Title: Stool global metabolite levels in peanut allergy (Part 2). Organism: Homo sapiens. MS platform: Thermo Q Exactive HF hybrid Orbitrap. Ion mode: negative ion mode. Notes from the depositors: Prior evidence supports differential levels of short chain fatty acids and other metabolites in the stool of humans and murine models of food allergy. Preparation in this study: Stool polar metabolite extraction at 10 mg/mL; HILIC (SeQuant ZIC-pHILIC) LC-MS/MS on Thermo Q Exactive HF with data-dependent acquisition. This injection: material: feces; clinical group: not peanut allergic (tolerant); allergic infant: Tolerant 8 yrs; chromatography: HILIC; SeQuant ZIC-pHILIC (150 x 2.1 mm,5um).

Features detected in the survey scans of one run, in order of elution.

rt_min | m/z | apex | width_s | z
5.51 | 96.9687 | 7.7e4 | 10 | -
5.51 | 111.0187 | 7.6e4 | 16 | -
5.51 | 109.0399 | 7.3e4 | 9 | -
5.51 | 367.2124 | 6.7e4 | 12 | -
5.51 | 230.1029 | 6.6e4 | 19 | -
5.51 | 90.9703 | 6.4e4 | 13 | -
5.51 | 239.1035 | 4.8e4 | 6 | -
5.51 | 126.9518 | 4.6e4 | 6 | -
5.51 | 125.0233 | 4.6e4 | 7 | -
5.51 | 198.0228 | 4.4e4 | 7 | -
5.51 | 487.2375 | 4.2e4 | 10 | -
5.51 | 193.0171 | 3.6e4 | 14 | -
5.53 | 144.9747 | 1.7e5 | 16 | -
5.53 | 143.1072 | 1.6e5 | 6 | -
5.53 | 212.0322 | 1.2e5 | 23 | -
5.53 | 167.0343 | 9.8e4 | 7 | -
5.53 | 129.0550 | 8.7e4 | 19 | -
5.53 | 224.1040 | 7.3e4 | 14 | -
5.53 | 212.0560 | 6.5e4 | 36 | -
5.53 | 311.1499 | 6.3e4 | 34 | -
5.53 | 171.0290 | 5.5e4 | 9 | -
5.53 | 144.0445 | 5.5e4 | 13 | -
5.53 | 239.0557 | 5.5e4 | 24 | -
5.53 | 139.0029 | 5.5e4 | 22 | -
5.53 | 377.1213 | 5.4e4 | 23 | -
5.53 | 188.1285 | 5.3e4 | 12 | -
5.53 | 161.0809 | 5.2e4 | 7 | -
5.53 | 361.2231 | 4.7e4 | 10 | -
5.53 | 294.0983 | 4.7e4 | 35 | -
5.53 | 119.0598 | 4.6e4 | 15 | -
5.53 | 253.0716 | 4.3e4 | 12 | -
5.56 | 121.0287 | 1.1e5 | 15 | -
5.56 | 202.1078 | 7.6e4 | 20 | -
5.56 | 101.0235 | 6.5e4 | 10 | -
5.56 | 175.0606 | 6.2e4 | 13 | -
5.56 | 123.9014 | 5.7e4 | 10 | -
5.56 | 220.0282 | 5.2e4 | 23 | -
5.56 | 225.0876 | 5.1e4 | 23 | -
5.56 | 145.0133 | 4.7e4 | 6 | -
5.56 | 228.0333 | 4.6e4 | 24 | -
5.56 | 254.0666 | 4.3e4 | 16 | -
5.56 | 91.0388 | 3.8e4 | 5 | -
5.56 | 159.0652 | 3.4e4 | 18 | -
5.58 | 136.9907 | 9.6e4 | 5 | -
5.58 | 165.0407 | 8.1e4 | 8 | -
5.58 | 138.0553 | 7.5e4 | 5 | -
5.58 | 174.0487 | 5.8e4 | 21 | -
5.58 | 219.1232 | 5.2e4 | 20 | -
5.58 | 240.0985 | 5.2e4 | 16 | -
5.58 | 281.1026 | 4.5e4 | 11 | -
5.58 | 279.2329 | 4.5e4 | 8 | -
5.58 | 114.0551 | 3.7e4 | 20 | -
5.61 | 243.1145 | 2.2e5 | 37 | 2
5.61 | 190.0030 | 1.7e5 | 21 | -
5.61 | 203.1284 | 1.6e5 | 29 | -
5.61 | 175.0970 | 9.0e4 | 16 | -
5.61 | 149.0602 | 8.0e4 | 10 | -
5.61 | 154.0870 | 5.7e4 | 16 | -
5.61 | 201.0758 | 4.6e4 | 11 | -
5.61 | 167.0203 | 4.6e4 | 4 | -
5.61 | 126.9522 | 4.2e4 | 7 | -
5.61 | 103.9980 | 3.8e4 | 19 | -
5.61 | 169.0498 | 3.6e4 | 29 | -
5.61 | 298.1293 | 3.4e4 | 7 | -
5.63 | 146.0605 | 2.4e5 | 18 | -
5.63 | 383.0810 | 7.2e4 | 18 | -
5.63 | 131.0819 | 6.1e4 | 9 | -
5.63 | 381.1126 | 5.2e4 | 19 | -
5.63 | 161.0813 | 4.9e4 | 12 | -
5.63 | 188.1289 | 4.8e4 | 15 | -
5.63 | 98.0236 | 4.2e4 | 14 | -
5.63 | 229.0823 | 4.1e4 | 45 | -
5.63 | 144.0450 | 4.1e4 | 13 | -
5.63 | 80.9641 | 3.9e4 | 34 | -
5.63 | 103.0391 | 3.5e4 | 7 | -
5.63 | 93.0002 | 3.5e4 | 13 | -
5.63 | 221.0122 | 3.3e4 | 12 | -
5.65 | 190.0989 | 1.4e5 | 9 | -
5.65 | 163.0427 | 1.1e5 | 20 | -
5.65 | 184.1086 | 8.9e4 | 15 | -
5.65 | 117.0550 | 6.2e4 | 16 | -
5.65 | 172.0609 | 6.1e4 | 15 | -
5.65 | 101.0785 | 5.6e4 | 12 | -
5.65 | 189.0769 | 5.0e4 | 12 | -
5.65 | 145.0138 | 4.9e4 | 9 | -
5.65 | 95.9792 | 4.7e4 | 5 | -
5.65 | 171.0294 | 3.6e4 | 14 | -
5.67 | 222.0768 | 1.1e5 | 32 | -
5.67 | 149.0603 | 7.1e4 | 5 | -
5.67 | 215.1038 | 7.0e4 | 11 | -
5.67 | 139.0395 | 5.0e4 | 16 | -
5.67 | 114.9356 | 4.2e4 | 16 | -
5.67 | 127.0392 | 3.6e4 | 16 | -
5.69 | 136.9907 | 1.2e5 | 9 | -
5.69 | 143.0346 | 1.2e5 | 22 | -
5.69 | 171.1024 | 1.0e5 | 19 | -
5.69 | 161.0451 | 7.6e4 | 23 | -
5.69 | 183.0295 | 7.5e4 | 22 | -
5.69 | 96.9688 | 6.8e4 | 13 | -
5.69 | 264.0513 | 5.8e4 | 17 | -
5.69 | 287.1498 | 5.4e4 | 40 | -
5.69 | 123.9013 | 5.3e4 | 6 | -
5.69 | 225.0764 | 4.8e4 | 23 | -
5.69 | 246.1343 | 4.8e4 | 22 | -
5.69 | 201.0764 | 4.3e4 | 16 | -
5.69 | 125.0238 | 4.2e4 | 17 | -
5.69 | 269.1143 | 4.1e4 | 19 | -
5.69 | 171.1388 | 3.9e4 | 5 | -
5.69 | 196.0551 | 3.5e4 | 27 | -
5.71 | 144.9748 | 1.6e5 | 11 | -
5.71 | 135.0445 | 1.2e5 | 22 | -
5.71 | 174.0772 | 5.6e4 | 19 | -
5.71 | 114.0454 | 4.8e4 | 31 | -
5.71 | 196.0615 | 4.0e4 | 16 | -
5.71 | 183.1019 | 3.7e4 | 16 | -
5.71 | 155.0345 | 3.7e4 | 11 | -
5.71 | 92.0208 | 3.7e4 | 38 | -
5.73 | 242.1031 | 7.6e4 | 29 | -
5.73 | 189.0398 | 4.3e4 | 22 | -
5.73 | 219.0876 | 3.8e4 | 14 | -
5.73 | 207.0870 | 3.6e4 | 21 | -
5.75 | 174.0764 | 6.4e4 | 23 | -
5.75 | 160.0325 | 3.5e4 | 15 | -
5.75 | 337.1406 | 3.4e4 | 51 | -
5.78 | 167.0457 | 2.2e5 | 21 | -
5.78 | 203.9968 | 1.3e5 | 14 | -
5.78 | 136.9908 | 8.5e4 | 6 | -
5.78 | 173.0816 | 7.3e4 | 30 | -
5.78 | 101.0778 | 4.7e4 | 11 | -
5.78 | 179.0375 | 4.2e4 | 11 | -
5.78 | 262.0755 | 3.3e4 | 21 | -
5.80 | 273.0980 | 8.0e4 | 27 | -
5.80 | 178.0504 | 7.9e4 | 8 | -
5.80 | 204.0874 | 5.5e4 | 29 | -
5.83 | 129.0551 | 5.8e4 | 15 | -
5.83 | 129.0185 | 4.8e4 | 10 | -
5.83 | 130.0867 | 4.4e4 | 31 | -
5.85 | 149.0602 | 7.7e4 | 23 | -
5.85 | 325.0069 | 4.5e4 | 25 | -
5.85 | 237.0989 | 3.8e4 | 27 | -
5.85 | 132.0736 | 3.4e4 | 12 | -
5.87 | 163.0431 | 1.2e5 | 22 | -
5.87 | 175.0609 | 8.6e4 | 30 | -
5.87 | 132.0657 | 4.8e4 | 11 | -
5.87 | 292.9807 | 4.7e4 | 22 | -
5.87 | 173.0819 | 4.2e4 | 15 | -
5.87 | 127.0394 | 3.8e4 | 14 | -
5.87 | 185.0644 | 3.8e4 | 14 | -
5.89 | 124.0396 | 3.4e4 | 23 | -
5.89 | 96.9764 | 3.4e4 | 23 | -
5.92 | 168.0661 | 1.4e5 | 23 | -
5.92 | 228.0874 | 1.2e5 | 31 | -
5.92 | 172.0612 | 4.5e4 | 19 | -
5.92 | 157.0134 | 3.8e4 | 8 | -
5.94 | 106.0402 | 4.4e4 | 12 | -
5.94 | 132.0661 | 4.4e4 | 15 | -
5.94 | 192.0680 | 4.1e4 | 23 | -
5.94 | 144.0491 | 3.8e4 | 9 | -
5.94 | 232.0282 | 3.7e4 | 22 | -
5.94 | 213.0402 | 3.3e4 | 27 | -
5.96 | 200.0923 | 1.7e5 | 32 | 1
5.96 | 113.0598 | 1.6e5 | 19 | -
5.96 | 105.0006 | 1.2e5 | 18 | -
5.96 | 143.1071 | 1.1e5 | 28 | -
5.96 | 201.0400 | 1.1e5 | 30 | -
5.96 | 206.0490 | 6.3e4 | 26 | -
5.96 | 159.0659 | 5.9e4 | 14 | -
5.96 | 96.9688 | 5.0e4 | 23 | -
5.96 | 114.9354 | 4.8e4 | 16 | -
5.96 | 281.1391 | 3.9e4 | 25 | -
5.96 | 345.0990 | 3.8e4 | 18 | -
5.96 | 151.9837 | 3.8e4 | 7 | -
5.98 | 144.9748 | 2.1e5 | 25 | -
5.98 | 144.0660 | 1.1e5 | 23 | -
5.98 | 176.0382 | 9.9e4 | 25 | -
5.98 | 182.0452 | 9.8e4 | 15 | -
5.98 | 181.0507 | 4.1e4 | 16 | -
5.98 | 204.0331 | 3.8e4 | 12 | -
5.98 | 142.0613 | 3.8e4 | 5 | -
5.98 | 276.1086 | 3.6e4 | 33 | -
5.98 | 119.0165 | 3.6e4 | 14 | -
5.98 | 116.0707 | 3.5e4 | 17 | -
6.01 | 173.0527 | 2.2e5 | 19 | 2
6.01 | 87.0077 | 1.8e5 | 17 | -
6.01 | 135.0446 | 1.2e5 | 19 | -
6.01 | 121.0288 | 1.1e5 | 31 | -
6.01 | 182.0456 | 1.1e5 | 22 | -
6.01 | 113.0236 | 1.0e5 | 19 | -
6.01 | 157.0138 | 9.1e4 | 13 | -
6.01 | 202.0723 | 6.8e4 | 15 | -
6.01 | 214.0747 | 4.5e4 | 13 | -
6.01 | 154.0868 | 3.9e4 | 21 | -
6.01 | 160.4267 | 3.7e4 | 17 | -
6.03 | 178.0505 | 2.0e5 | 21 | 1
6.03 | 187.1082 | 1.6e5 | 40 | -
6.03 | 134.0467 | 1.4e5 | 11 | -
6.03 | 226.0717 | 1.4e5 | 38 | 1
6.03 | 105.0007 | 1.1e5 | 9 | -
6.03 | 73.0394 | 1.1e5 | 8 | -
6.03 | 98.0238 | 4.3e4 | 20 | -
6.03 | 145.0501 | 4.1e4 | 25 | -
6.03 | 186.1225 | 3.4e4 | 13 | -
6.05 | 179.0378 | 1.8e5 | 28 | 1
6.05 | 151.9841 | 6.4e4 | 8 | -
6.05 | 91.0544 | 5.0e4 | 13 | -
6.05 | 257.1658 | 4.5e4 | 30 | -
6.05 | 85.0285 | 4.2e4 | 26 | -
6.05 | 136.0190 | 4.0e4 | 27 | -
6.05 | 91.0390 | 3.5e4 | 41 | -
6.08 | 160.0610 | 1.4e5 | 19 | -
6.08 | 271.0934 | 6.5e4 | 30 | -
6.08 | 114.0459 | 4.4e4 | 10 | -
6.08 | 213.9623 | 3.8e4 | 14 | -
6.08 | 114.0900 | 3.8e4 | 8 | -
6.10 | 188.0349 | 2.2e5 | 21 | -
6.10 | 166.0538 | 2.0e5 | 56 | -
6.10 | 188.0922 | 1.2e5 | 41 | -
6.10 | 172.0609 | 5.4e4 | 20 | -
6.10 | 145.0499 | 4.5e4 | 17 | -
6.10 | 104.0167 | 3.6e4 | 8 | -
6.10 | 133.0500 | 3.3e4 | 18 | -
6.12 | 157.1229 | 1.4e5 | 43 | -
6.12 | 189.0399 | 8.3e4 | 30 | -
6.12 | 161.0452 | 7.2e4 | 9 | -
6.12 | 275.0774 | 6.5e4 | 25 | -
6.12 | 143.0346 | 5.6e4 | 13 | -
6.12 | 315.0872 | 5.3e4 | 24 | -
6.12 | 142.0500 | 5.0e4 | 23 | -
6.12 | 266.0893 | 4.8e4 | 14 | -
6.12 | 101.0236 | 4.8e4 | 39 | -
6.12 | 155.0706 | 4.1e4 | 13 | -
6.12 | 116.0164 | 3.5e4 | 10 | -
6.14 | 87.0584 | 1.3e5 | 6 | -
6.14 | 134.0466 | 1.2e5 | 8 | -
6.14 | 207.0492 | 6.0e4 | 17 | -
6.14 | 147.0652 | 4.9e4 | 8 | -
6.16 | 142.0615 | 1.5e5 | 16 | -
6.16 | 144.0295 | 1.1e5 | 9 | -
6.16 | 149.0603 | 6.7e4 | 8 | -
6.16 | 257.0665 | 6.7e4 | 24 | -
6.16 | 151.9841 | 5.6e4 | 8 | -
6.16 | 178.0253 | 4.5e4 | 16 | -
6.16 | 227.0563 | 3.9e4 | 10 | -
6.16 | 303.1090 | 3.6e4 | 45 | -
6.16 | 103.9980 | 3.4e4 | 43 | -
6.18 | 110.9745 | 7.4e4 | 11 | -
6.18 | 219.0504 | 6.2e4 | 17 | -
6.18 | 80.0107 | 5.5e4 | 12 | -
6.18 | 218.1228 | 3.3e4 | 34 | -
6.20 | 113.0599 | 2.0e5 | 5 | -
6.20 | 175.0244 | 1.1e5 | 16 | -
6.20 | 173.0529 | 1.0e5 | 6 | -
6.20 | 73.0506 | 9.6e4 | 9 | -
6.20 | 185.0451 | 7.9e4 | 24 | -
6.20 | 307.1036 | 7.1e4 | 19 | -
6.20 | 349.0779 | 5.8e4 | 20 | -
6.20 | 272.1138 | 5.6e4 | 24 | -
6.20 | 243.1237 | 4.6e4 | 8 | -
6.20 | 230.5901 | 4.6e4 | 8 | -
6.20 | 125.0344 | 4.2e4 | 33 | -
6.20 | 193.0713 | 4.2e4 | 5 | -
6.20 | 106.0402 | 4.2e4 | 11 | -
6.20 | 129.0550 | 3.9e4 | 14 | -
6.23 | 144.9746 | 1.7e5 | 15 | -
6.23 | 72.8804 | 1.6e5 | 8 | -
6.23 | 125.0350 | 1.0e5 | 17 | -
6.23 | 87.0078 | 9.5e4 | 7 | -
6.23 | 255.0983 | 9.1e4 | 15 | -
6.23 | 155.0009 | 8.4e4 | 18 | -
6.23 | 110.9750 | 8.2e4 | 9 | -
6.23 | 289.0928 | 8.2e4 | 45 | -
6.23 | 221.0232 | 7.2e4 | 18 | -
6.23 | 298.1408 | 7.2e4 | 34 | -
6.23 | 111.0192 | 6.1e4 | 12 | -
6.23 | 227.0554 | 5.7e4 | 23 | -
6.23 | 155.0450 | 5.6e4 | 9 | -
6.23 | 74.9897 | 5.5e4 | 12 | -
6.23 | 243.0508 | 5.3e4 | 8 | -
6.23 | 114.9355 | 5.1e4 | 8 | -
6.23 | 220.1187 | 4.7e4 | 12 | -
6.23 | 431.1198 | 4.3e4 | 9 | -
6.23 | 90.0266 | 3.8e4 | 31 | -
6.25 | 191.0014 | 1.3e5 | 20 | -
6.25 | 254.0665 | 1.1e5 | 16 | -
6.25 | 373.1766 | 9.6e4 | 21 | -
6.25 | 204.0332 | 8.4e4 | 15 | -
6.25 | 289.1655 | 7.4e4 | 8 | -
6.25 | 186.0713 | 7.0e4 | 7 | -
6.25 | 166.9567 | 5.1e4 | 18 | -
6.25 | 112.0394 | 5.0e4 | 4 | -
6.25 | 233.1546 | 4.1e4 | 31 | -
6.25 | 199.0798 | 3.8e4 | 5 | -
6.25 | 136.0193 | 3.7e4 | 12 | -
6.27 | 139.0056 | 1.2e5 | 10 | -
6.27 | 143.1069 | 1.1e5 | 32 | -
6.27 | 202.0713 | 9.1e4 | 33 | -
6.27 | 165.0413 | 8.9e4 | 7 | -
6.27 | 116.0168 | 5.5e4 | 11 | -
6.29 | 230.0883 | 2.1e5 | 18 | -
6.29 | 158.0455 | 7.3e4 | 22 | -
6.29 | 96.9687 | 6.7e4 | 7 | -
6.29 | 193.0169 | 5.8e4 | 8 | -
6.29 | 246.6106 | 4.8e4 | 14 | -
6.32 | 155.0015 | 9.4e4 | 14 | -
6.32 | 183.0404 | 7.1e4 | 22 | -
6.32 | 281.0987 | 5.2e4 | 14 | -
6.32 | 182.0274 | 5.0e4 | 21 | -
6.34 | 144.0295 | 2.2e5 | 15 | -
6.34 | 163.0608 | 1.1e5 | 12 | -
6.34 | 155.0456 | 1.1e5 | 12 | -
6.34 | 158.0448 | 7.1e4 | 12 | -
6.34 | 245.1391 | 6.9e4 | 27 | -
6.34 | 171.0292 | 5.2e4 | 21 | -
6.34 | 227.0822 | 5.1e4 | 20 | -
6.37 | 110.9564 | 1.4e5 | 17 | -
6.37 | 175.0243 | 8.5e4 | 8 | -
6.37 | 124.0057 | 8.2e4 | 11 | -
6.37 | 113.0236 | 7.8e4 | 8 | -
6.37 | 258.1454 | 7.6e4 | 29 | -
6.37 | 244.0283 | 6.4e4 | 10 | -
6.37 | 233.1027 | 6.0e4 | 19 | -
6.37 | 171.1384 | 6.0e4 | 7 | -
6.39 | 139.0060 | 2.2e5 | 13 | -
6.39 | 142.0501 | 2.2e5 | 10 | -
6.39 | 343.0854 | 1.7e5 | 14 | 1
6.39 | 166.0536 | 1.5e5 | 10 | -
6.39 | 124.0066 | 1.2e5 | 18 | -
6.39 | 102.0631 | 1.1e5 | 13 | -
6.39 | 107.0596 | 1.0e5 | 14 | -
6.39 | 230.1021 | 9.5e4 | 6 | -
6.39 | 201.0761 | 6.1e4 | 4 | -
6.39 | 199.1697 | 5.4e4 | 5 | -
6.39 | 121.7751 | 4.9e4 | 10 | -
6.41 | 144.0297 | 1.9e5 | 7 | -
6.41 | 139.0064 | 1.6e5 | 10 | -
6.41 | 129.0186 | 1.4e5 | 15 | -
6.41 | 244.1300 | 1.2e5 | 34 | -
6.41 | 101.0235 | 8.0e4 | 13 | -
6.41 | 134.0465 | 7.4e4 | 16 | -
6.41 | 179.0991 | 6.4e4 | 10 | -
6.41 | 215.0920 | 3.6e4 | 18 | -
6.44 | 221.0661 | 2.1e5 | 21 | -
6.44 | 87.0294 | 1.7e5 | 30 | -
6.44 | 243.0805 | 1.4e5 | 21 | -
6.44 | 129.0179 | 9.5e4 | 14 | -
6.44 | 258.1461 | 9.5e4 | 26 | -
6.44 | 135.0445 | 9.3e4 | 49 | -
6.44 | 117.0545 | 8.8e4 | 4 | -
6.44 | 123.9012 | 6.4e4 | 6 | -
6.44 | 107.8733 | 6.1e4 | 8 | -
6.44 | 150.0549 | 5.8e4 | 12 | -
6.44 | 288.1565 | 5.0e4 | 14 | -
6.44 | 107.8754 | 3.3e4 | 14 | -
6.46 | 206.0457 | 2.5e5 | 17 | -
6.46 | 186.0769 | 2.3e5 | 12 | -
6.46 | 273.1707 | 2.1e5 | 15 | 1
6.46 | 202.1078 | 1.8e5 | 22 | -
6.46 | 217.1189 | 1.8e5 | 48 | -
6.46 | 136.0807 | 1.7e5 | 8 | -
6.46 | 217.1078 | 1.1e5 | 14 | -
6.46 | 188.0924 | 8.9e4 | 17 | -
6.46 | 174.0551 | 8.1e4 | 11 | -
6.46 | 282.1105 | 7.8e4 | 14 | -
6.46 | 129.0548 | 7.5e4 | 19 | -
6.46 | 183.0769 | 7.5e4 | 14 | -
6.46 | 361.2230 | 6.7e4 | 11 | -
6.46 | 331.1029 | 5.9e4 | 7 | -
6.46 | 159.0386 | 5.8e4 | 8 | -
6.46 | 77.9395 | 5.4e4 | 13 | -
6.46 | 85.0283 | 3.7e4 | 38 | -
6.48 | 88.0474 | 2.4e5 | 29 | -
6.48 | 215.1284 | 1.9e5 | 22 | -
6.48 | 87.0589 | 1.6e5 | 12 | -
6.48 | 161.0810 | 1.4e5 | 15 | -
6.48 | 214.0716 | 1.3e5 | 19 | -
6.48 | 202.0176 | 1.0e5 | 14 | -
6.48 | 271.1550 | 9.8e4 | 23 | -
6.48 | 269.0669 | 9.8e4 | 29 | -
6.48 | 115.0392 | 9.8e4 | 12 | -
6.48 | 243.0872 | 9.6e4 | 17 | -
6.48 | 225.1129 | 9.0e4 | 13 | -
6.48 | 184.0431 | 8.2e4 | 12 | -
6.48 | 183.0351 | 8.0e4 | 11 | -
6.48 | 219.0870 | 7.8e4 | 31 | -
6.48 | 355.1512 | 6.0e4 | 16 | -
6.48 | 182.0452 | 5.8e4 | 42 | -
6.48 | 170.0816 | 5.3e4 | 11 | -
6.48 | 333.0979 | 5.0e4 | 9 | -
6.48 | 126.0551 | 4.2e4 | 26 | -
6.51 | 107.0598 | 1.5e5 | 13 | -
6.51 | 141.0551 | 1.4e5 | 15 | -
6.51 | 115.0756 | 1.2e5 | 50 | -
6.51 | 161.0816 | 1.1e5 | 12 | -
6.51 | 210.0403 | 9.5e4 | 10 | -
6.51 | 88.0392 | 8.8e4 | 16 | -
6.51 | 197.0563 | 8.2e4 | 14 | -
6.51 | 231.0869 | 8.0e4 | 10 | -
6.51 | 203.0561 | 8.0e4 | 11 | -
6.51 | 177.0763 | 7.0e4 | 20 | -
6.51 | 168.0659 | 6.6e4 | 11 | -
